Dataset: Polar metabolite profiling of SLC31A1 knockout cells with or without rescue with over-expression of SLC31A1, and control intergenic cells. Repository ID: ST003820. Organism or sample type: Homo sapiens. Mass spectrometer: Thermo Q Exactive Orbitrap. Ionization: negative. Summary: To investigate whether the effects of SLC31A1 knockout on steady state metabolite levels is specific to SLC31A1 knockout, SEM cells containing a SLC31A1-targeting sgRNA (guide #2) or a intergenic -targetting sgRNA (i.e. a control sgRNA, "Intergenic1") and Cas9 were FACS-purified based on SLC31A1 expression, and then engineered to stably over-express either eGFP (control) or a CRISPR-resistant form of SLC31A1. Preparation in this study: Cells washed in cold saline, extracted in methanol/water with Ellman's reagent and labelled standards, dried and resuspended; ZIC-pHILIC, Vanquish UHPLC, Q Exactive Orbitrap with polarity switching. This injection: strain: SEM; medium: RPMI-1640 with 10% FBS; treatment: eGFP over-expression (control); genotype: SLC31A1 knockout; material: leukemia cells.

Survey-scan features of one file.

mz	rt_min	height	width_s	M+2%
289.024	1.78	7.6e5	10	-
554.289	1.78	5.6e5	16	-
391.024	1.80	2.6e6	12	-
506.979	1.80	1.5e6	14	-
673.158	1.80	1.2e6	9	-
295.137	1.81	4.1e6	11	-
249.153	1.81	3.7e6	11	-
763.562	1.81	3.0e6	33	-
751.189	1.81	2.9e6	14	-
763.205	1.81	2.0e6	14	-
327.164	1.81	1.9e6	12	-
305.019	1.81	1.8e6	13	-
154.003	1.81	1.7e6	14	-
269.249	1.81	1.6e6	14	-
363.978	1.81	1.6e6	11	-
154.996	1.81	1.5e6	8	-
822.579	1.81	1.4e6	17	-
168.966	1.81	1.4e6	14	-
105.751	1.81	1.2e6	13	-
81.688	1.81	9.6e5	8	-
552.273	1.81	9.4e5	19	-
373.992	1.81	9.4e5	8	-
290.991	1.81	8.5e5	10	-
80.131	1.81	7.8e5	8	-
422.765	1.81	7.1e5	15	-
423.970	1.81	6.7e5	8	-
309.985	1.81	6.6e5	8	-
293.122	1.81	5.3e5	9	-
260.992	1.82	3.3e6	11	-
280.952	1.82	1.8e6	6	-
341.060	1.82	1.7e6	8	-
423.226	1.82	9.2e5	11	-
267.106	1.82	8.5e5	8	-
180.012	1.83	3.7e6	13	-
848.602	1.83	3.0e6	67	-
275.979	1.83	2.9e6	12	-
94.114	1.83	2.8e6	8	-
185.969	1.83	2.4e6	25	-
227.202	1.83	2.1e6	12	-
259.984	1.83	2.0e6	12	-
94.112	1.83	1.9e6	9	-
123.999	1.83	1.8e6	27	-
334.001	1.83	1.5e6	8	-
878.972	1.83	1.5e6	13	-
815.028	1.83	1.5e6	14	-
382.998	1.83	1.4e6	11	-
832.985	1.83	1.4e6	8	-
338.107	1.83	1.4e6	13	-
94.753	1.83	1.4e6	14	-
281.122	1.83	1.3e6	4	-
485.992	1.83	1.2e6	10	-
239.129	1.83	1.2e6	10	-
416.947	1.83	1.2e6	14	-
257.990	1.83	1.1e6	13	-
316.949	1.83	8.8e5	13	-
394.025	1.83	8.6e5	12	-
506.289	1.83	8.3e5	14	-
349.030	1.83	7.8e5	5	-
294.117	1.83	7.6e5	11	-
379.208	1.83	7.3e5	13	-
486.940	1.83	6.6e5	6	-
386.074	1.83	6.5e5	6	-
235.031	1.83	5.9e5	8	-
481.313	1.83	5.5e5	6	-
288.016	1.83	5.5e5	5	-
308.981	1.85	3.8e6	12	-
423.020	1.85	2.5e6	11	-
379.039	1.85	1.2e6	12	-
199.170	1.86	3.3e6	13	-
350.016	1.86	3.2e6	10	-
212.002	1.86	3.0e6	14	-
850.999	1.86	2.4e6	13	-
216.124	1.86	2.2e6	14	-
226.009	1.86	2.2e6	10	-
744.556	1.86	2.0e6	86	-
423.035	1.86	1.9e6	9	-
314.951	1.86	1.7e6	17	-
388.061	1.86	1.5e6	11	-
318.998	1.86	1.3e6	8	-
223.028	1.86	1.3e6	10	-
336.012	1.86	1.3e6	9	-
426.987	1.86	1.2e6	12	-
799.252	1.86	1.1e6	16	-
151.981	1.86	1.1e6	14	-
257.176	1.86	1.0e6	7	-
337.013	1.86	1.0e6	13	-
313.149	1.86	1.0e6	12	-
179.017	1.86	9.9e5	14	-
226.033	1.86	9.3e5	5	-
378.807	1.86	9.0e5	11	-
227.997	1.86	8.4e5	7	-
379.203	1.86	8.2e5	12	-
526.258	1.86	7.9e5	16	-
693.127	1.86	6.7e5	8	-
316.011	1.86	6.6e5	8	-
108.004	1.86	6.5e5	6	-
646.987	1.86	6.1e5	9	-
226.108	1.86	5.9e5	8	-
395.019	1.86	5.0e5	15	-
112.999	1.86	4.8e5	6	-
277.145	1.86	4.0e5	12	-
277.181	1.88	3.7e5	8	-
645.451	1.88	3.5e5	11	-
309.171	1.88	2.2e6	12	-
205.160	1.88	2.2e6	14	-
239.060	1.88	1.9e6	14	-
122.991	1.88	1.5e6	9	-
332.974	1.88	9.4e5	9	-
356.118	1.88	8.2e5	8	-
698.007	1.88	7.4e5	5	-
500.279	1.88	7.0e5	13	-
768.553	1.88	6.5e5	19	-
299.202	1.88	6.4e5	9	-
747.519	1.88	6.3e5	6	-
674.484	1.88	6.0e5	5	-
522.922	1.88	5.1e5	9	-
335.223	1.88	4.8e5	7	-
422.014	1.88	3.6e5	6	-
396.961	1.90	9.3e5	16	-
456.974	1.91	3.6e6	10	38
349.977	1.91	2.1e6	11	-
185.155	1.91	2.1e6	11	-
352.981	1.91	1.7e6	14	-
251.483	1.91	1.0e6	8	-
699.497	1.91	8.5e5	23	-
244.017	1.91	7.3e5	7	-
317.183	1.91	6.7e5	5	-
378.023	1.91	5.3e5	3	-
351.989	1.91	5.1e5	8	-
423.220	1.91	4.9e5	9	-
252.481	1.91	4.6e5	7	-
233.155	1.91	4.4e5	8	-
271.228	1.91	4.1e5	3	-
338.071	1.91	4.1e5	7	-
585.927	1.91	3.5e5	6	-
399.254	1.91	3.1e5	3	-
585.361	1.91	3.0e5	14	-
503.974	1.93	2.6e6	11	-
499.101	1.93	5.4e5	11	-
682.012	1.94	2.9e6	7	15
480.310	1.94	1.1e6	12	-
794.553	1.94	9.8e5	21	-
130.931	1.94	8.4e5	16	-
354.102	1.94	8.2e5	11	-
505.970	1.94	7.3e5	12	-
253.144	1.94	6.8e5	5	-
226.181	1.94	6.2e5	5	-
242.020	1.94	4.2e5	6	-
323.000	1.94	3.8e5	7	-
237.080	1.94	3.7e5	5	-
273.478	1.94	3.2e5	7	-
482.756	1.94	3.2e5	6	-
275.013	1.94	3.0e5	6	-
240.034	1.96	6.4e5	5	-
334.971	1.96	3.5e5	8	-
435.252	1.96	3.2e5	11	-
639.900	1.96	3.5e6	12	7
210.041	1.96	3.3e6	11	-
350.985	1.96	2.6e6	8	-
551.957	1.96	2.4e6	11	-
332.984	1.96	1.5e6	8	-
584.358	1.96	1.2e6	18	-
515.992	1.96	1.0e6	10	-
556.326	1.96	1.0e6	13	-
262.064	1.96	8.8e5	8	-
504.978	1.96	7.1e5	7	-
579.936	1.96	6.0e5	9	-
871.590	1.96	5.6e5	13	-
582.342	1.96	5.6e5	13	-
869.574	1.96	5.5e5	11	-
282.207	1.96	4.8e5	10	-
261.059	1.96	4.2e5	8	-
239.140	1.96	4.1e5	17	-
397.018	1.96	4.0e5	6	-
306.995	1.96	3.4e5	10	-
393.769	1.96	3.4e5	8	-
288.994	1.96	3.2e5	8	-
498.290	1.98	2.7e6	13	-
305.147	1.98	4.7e5	10	-
264.061	1.98	3.9e5	6	-
257.982	1.99	2.8e6	14	-
575.995	1.99	2.4e6	8	48
166.040	1.99	1.1e6	8	-
149.010	1.99	9.5e5	8	-
240.007	1.99	9.1e5	7	-
83.025	1.99	8.4e5	53	-
336.091	1.99	7.1e5	8	-
272.039	1.99	7.0e5	8	-
227.038	1.99	6.9e5	7	-
426.937	1.99	5.4e5	11	-
894.586	1.99	4.8e5	14	-
307.163	1.99	4.8e5	5	-
548.008	1.99	4.6e5	5	-
507.254	1.99	4.2e5	11	-
579.287	1.99	3.7e5	8	-
483.170	1.99	3.7e5	6	-
591.287	1.99	3.3e5	10	-
485.085	2.01	3.9e5	7	-
354.962	2.02	1.9e6	8	31
106.041	2.02	1.8e6	16	-
757.096	2.02	1.3e6	10	-
389.180	2.02	9.6e5	9	-
167.038	2.02	9.4e5	11	-
149.097	2.02	9.2e5	11	-
376.973	2.02	8.8e5	11	-
201.113	2.02	7.9e5	10	-
301.011	2.02	6.1e5	6	-
155.108	2.02	6.0e5	11	-
421.943	2.02	5.8e5	9	-
199.134	2.02	4.6e5	6	-
91.030	2.02	4.3e5	14	-
282.044	2.02	4.2e5	7	-
238.054	2.02	3.8e5	5	-
723.518	2.02	3.8e5	10	-
409.237	2.02	3.7e5	12	-
171.060	2.02	3.6e5	8	-
82.041	2.02	3.0e5	6	-
591.944	2.04	2.4e6	10	17
575.949	2.04	9.6e5	10	-
667.192	2.04	7.1e5	6	-
471.070	2.04	5.9e5	10	-
355.074	2.04	5.7e5	9	-
417.075	2.04	5.6e5	8	-
649.227	2.04	3.6e5	8	-
460.175	2.04	3.3e5	6	-
359.169	2.04	2.2e6	10	-
747.039	2.04	1.7e6	10	-
229.959	2.04	1.3e6	11	-
214.009	2.04	1.2e6	8	-
391.195	2.04	1.0e6	9	-
194.082	2.04	9.6e5	11	-
117.035	2.04	7.7e5	8	-
163.113	2.04	6.9e5	19	-
318.968	2.04	6.6e5	10	-
221.082	2.04	6.5e5	8	-
240.161	2.04	6.4e5	8	-
192.040	2.04	5.9e5	6	-
303.948	2.04	5.8e5	7	-
173.118	2.04	5.5e5	14	-
635.211	2.04	5.1e5	8	-
443.202	2.04	5.0e5	11	-
193.048	2.04	4.7e5	6	-
153.092	2.04	4.4e5	11	-
130.041	2.04	3.7e5	6	-
478.295	2.04	3.7e5	10	-
247.055	2.04	3.2e5	8	-
657.134	2.06	9.5e5	5	-
255.114	2.06	8.7e5	11	-
475.228	2.06	5.9e5	12	-
344.027	2.07	1.9e6	7	8
249.047	2.07	1.1e6	8	-
202.145	2.07	9.9e5	8	-
232.044	2.07	8.6e5	7	-
463.228	2.07	7.6e5	11	-
297.055	2.07	7.0e5	7	-
283.192	2.07	6.4e5	10	-
647.077	2.07	5.9e5	6	-
191.104	2.07	5.9e5	8	-
362.958	2.07	5.6e5	8	-
116.929	2.07	5.2e5	35	-
177.092	2.07	5.2e5	10	-
135.945	2.07	4.7e5	16	-
250.055	2.07	4.6e5	7	-
114.038	2.07	3.6e5	6	-
530.071	2.07	3.4e5	8	-
169.123	2.07	3.2e5	6	-
110.991	2.07	3.2e5	16	-
860.608	2.07	3.2e5	11	-
320.071	2.07	3.0e5	6	-
307.112	2.09	9.1e5	6	-
489.026	2.09	4.3e5	6	-
547.261	2.09	3.4e5	9	-
602.129	2.09	3.2e5	4	-
263.023	2.09	3.0e5	6	-
448.308	2.10	2.3e6	8	-
178.992	2.10	2.3e6	11	-
431.201	2.10	1.2e6	8	-
214.018	2.10	1.1e6	6	-
101.072	2.10	7.8e5	8	-
322.073	2.10	7.6e5	5	-
188.104	2.10	7.3e5	13	-
141.092	2.10	7.2e5	8	-
465.019	2.10	6.7e5	6	-
225.008	2.10	5.9e5	6	-
349.991	2.10	5.8e5	6	-
185.118	2.10	5.5e5	11	-
168.984	2.10	5.5e5	6	-
592.071	2.10	4.9e5	5	-
147.085	2.10	4.7e5	6	-
514.286	2.10	3.9e5	6	-
356.170	2.10	3.6e5	15	-
461.212	2.10	3.3e5	10	-
692.033	2.10	3.2e5	5	-
429.186	2.10	3.0e5	7	-
393.981	2.12	3.3e6	6	-
413.064	2.12	2.4e6	6	9
366.063	2.12	9.3e5	6	-
517.989	2.12	6.8e5	13	38
263.136	2.12	3.8e5	6	-
268.029	2.12	4.1e6	5	5
197.996	2.12	4.1e6	6	-
136.040	2.12	3.0e6	8	-
312.055	2.12	2.9e6	5	-
171.103	2.12	1.8e6	10	-
347.169	2.12	1.6e6	5	-
182.038	2.12	1.6e6	10	-
231.110	2.12	1.0e6	6	-
213.023	2.12	9.4e5	5	-
271.979	2.12	9.3e5	8	-
419.202	2.12	9.2e5	7	-
228.160	2.12	8.9e5	5	-
190.051	2.12	8.7e5	6	-
295.898	2.12	8.2e5	8	-
199.084	2.12	7.7e5	13	-
123.902	2.12	7.1e5	48	-
420.144	2.12	7.0e5	5	-
254.698	2.12	6.7e5	6	-
547.025	2.12	6.5e5	5	-
115.051	2.12	6.4e5	16	-
449.049	2.12	5.5e5	13	-
289.932	2.12	5.3e5	6	-
184.035	2.12	5.0e5	8	-
535.261	2.12	4.9e5	6	-
167.108	2.12	4.5e5	11	-
272.137	2.12	4.3e5	8	-
225.991	2.12	4.3e5	5	-
435.033	2.12	4.2e5	13	-
350.101	2.12	4.1e5	4	-
170.986	2.12	4.1e5	8	-
233.039	2.12	4.1e5	8	-
263.991	2.12	4.0e5	5	-
187.084	2.12	3.9e5	11	-
159.103	2.12	3.8e5	10	-
273.976	2.12	3.7e5	6	-
515.234	2.12	3.4e5	8	-
255.984	2.12	3.3e5	6	-
477.065	2.12	3.2e5	6	-
561.970	2.14	1.0e6	10	19
617.258	2.14	6.9e5	5	-
492.019	2.14	5.8e5	6	-
503.235	2.14	5.3e5	7	-
399.175	2.14	4.9e5	11	-
285.126	2.14	4.1e5	4	-
321.001	2.14	4.0e5	8	-
315.143	2.15	2.5e6	6	-
237.124	2.15	2.2e6	15	-
646.987	2.15	2.0e6	11	16
487.126	2.15	1.8e6	5	-
107.036	2.15	1.6e6	8	-
387.175	2.15	1.2e6	8	-
577.027	2.15	1.1e6	14	-
443.038	2.15	8.7e5	5	-
109.041	2.15	7.7e5	18	-
241.145	2.15	7.0e5	6	-
157.087	2.15	6.1e5	10	-
283.116	2.15	5.9e5	6	-
536.045	2.15	5.8e5	6	-
271.116	2.15	5.5e5	7	-
435.958	2.15	4.6e5	4	-
246.034	2.15	4.5e5	6	-
183.103	2.15	4.4e5	6	-
417.186	2.15	4.4e5	5	-
184.017	2.15	4.0e5	6	-
303.143	2.15	3.7e5	8	-
380.112	2.15	3.4e5	6	-
471.208	2.15	3.4e5	8	-
116.935	2.15	3.4e5	10	-
491.234	2.15	3.4e5	6	-
301.166	2.15	3.3e5	6	-
337.992	2.15	3.3e5	8	-
125.900	2.15	3.2e5	6	-
605.258	2.15	3.2e5	5	-
154.087	2.15	3.1e5	13	-
681.044	2.15	3.0e5	6	-
489.199	2.17	2.8e6	8	2
501.200	2.17	2.7e6	6	2
571.159	2.17	1.8e6	6	-
526.166	2.17	1.8e6	5	-
559.159	2.17	1.5e6	6	-
611.084	2.17	9.3e5	8	-
355.149	2.17	4.4e5	6	-
466.085	2.17	4.4e5	11	-
459.208	2.17	3.7e5	7	-
689.290	2.17	3.3e5	5	-
680.196	2.17	3.1e5	5	-
236.093	2.17	3.0e5	6	-
573.232	2.18	1.5e6	7	-
529.998	2.18	9.1e5	6	-
132.057	2.18	8.4e5	8	-
561.232	2.18	6.7e5	7	-
171.068	2.18	5.8e5	14	-
643.192	2.18	5.6e5	5	-
149.061	2.18	4.5e5	19	-
123.056	2.18	3.1e5	19	-
531.087	2.18	3.0e5	5	-
645.264	2.20	3.8e5	8	-
202.108	2.20	6.9e5	13	-
487.183	2.20	6.5e5	11	-
548.011	2.20	4.0e5	10	-
187.007	2.23	7.5e5	13	-
